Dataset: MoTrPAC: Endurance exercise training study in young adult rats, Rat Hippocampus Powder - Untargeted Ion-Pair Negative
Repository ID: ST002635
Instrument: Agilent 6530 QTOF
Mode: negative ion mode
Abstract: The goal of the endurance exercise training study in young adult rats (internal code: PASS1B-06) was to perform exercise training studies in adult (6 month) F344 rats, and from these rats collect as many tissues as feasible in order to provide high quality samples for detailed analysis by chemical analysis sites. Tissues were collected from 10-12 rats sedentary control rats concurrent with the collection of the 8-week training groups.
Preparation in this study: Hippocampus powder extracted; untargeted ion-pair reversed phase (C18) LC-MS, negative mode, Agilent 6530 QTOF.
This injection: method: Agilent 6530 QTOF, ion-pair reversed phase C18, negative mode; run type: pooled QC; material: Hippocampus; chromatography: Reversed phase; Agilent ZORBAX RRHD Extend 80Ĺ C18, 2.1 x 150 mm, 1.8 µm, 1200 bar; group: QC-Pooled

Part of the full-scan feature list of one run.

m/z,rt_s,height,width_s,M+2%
984.933,67,2.8e3,5,-
701.052,67,2.7e3,5,-
881.041,67,2.6e3,5,-
799.034,67,2.5e3,5,-
551.064,67,2.4e3,5,-
1049.453,67,2.4e3,7,-
224.036,67,2.0e3,5,-
1180.446,68,2.3e3,8,-
1017.961,70,3.5e3,6,-
549.162,73,3.3e3,3,-
325.126,73,2.9e3,4,-
242.079,73,2.7e3,3,-
361.139,73,2.6e3,3,-
127.052,73,2.2e3,3,-
316.117,73,2.0e3,5,-
410.128,74,4.2e3,4,-
653.122,74,3.6e3,5,-
278.982,74,3.1e3,4,-
271.004,74,2.4e3,10,-
596.164,74,1.8e3,5,-
521.034,74,1.7e3,5,-
535.143,74,1.3e3,4,-
877.093,75,3.4e3,3,-
459.140,75,3.0e3,4,-
679.132,75,1.9e3,4,-
852.248,76,2.4e3,3,-
464.078,76,2.0e3,4,-
364.093,76,1.9e3,8,-
394.106,76,1.9e3,5,-
993.308,76,1.0e3,4,-
726.217,77,3.9e3,4,-
727.232,77,3.3e3,3,-
466.125,77,2.3e3,7,-
438.150,77,1.8e3,5,-
448.110,77,1.6e3,6,-
601.202,78,4.3e3,4,-
292.081,78,4.1e3,6,-
470.135,78,2.3e3,4,-
1163.465,78,2.0e3,4,-
1167.013,78,1.3e3,4,-
